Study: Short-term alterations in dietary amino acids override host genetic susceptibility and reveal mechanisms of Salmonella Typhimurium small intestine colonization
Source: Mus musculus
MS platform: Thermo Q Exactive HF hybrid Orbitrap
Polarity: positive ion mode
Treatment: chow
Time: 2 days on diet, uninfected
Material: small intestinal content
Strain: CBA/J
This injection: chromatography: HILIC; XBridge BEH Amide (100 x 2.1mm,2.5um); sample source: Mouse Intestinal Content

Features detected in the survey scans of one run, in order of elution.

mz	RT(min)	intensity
146.0812	7.19	2.9e6
331.1974	7.19	7.0e5
311.1236	7.20	1.4e6
244.0928	7.20	5.4e5
128.0706	7.20	6.4e5
342.1560	7.21	8.7e5
212.1030	7.21	8.4e5
531.2773	7.21	5.9e5
254.1136	7.21	4.7e5
396.1853	7.22	2.6e6
314.1709	7.22	7.9e5
310.1397	7.23	5.9e5
418.2295	7.24	5.1e5
485.2718	7.25	1.6e6
333.1767	7.25	1.4e6
110.0712	7.25	7.3e5
377.1454	7.25	4.8e5
480.2429	7.26	5.3e5
419.1535	7.26	4.6e5
397.1718	7.27	2.6e6
458.2608	7.27	2.0e6
936.4645	7.27	7.8e5
534.2771	7.27	5.6e5
269.1132	7.27	1.5e6
189.1235	7.29	3.0e6
146.0813	7.29	2.9e6
381.1768	7.29	4.9e5
433.2293	7.29	5.3e5
203.1140	7.30	1.6e6
426.1594	7.30	9.2e5
425.1765	7.30	5.1e5
388.2190	7.31	1.3e6
404.1776	7.31	1.0e6
202.0823	7.31	6.2e5
270.1448	7.31	4.6e5
467.2977	7.32	5.1e5
320.1816	7.32	9.4e5
660.3197	7.32	7.5e5
364.1614	7.32	7.3e5
259.1289	7.33	5.2e5
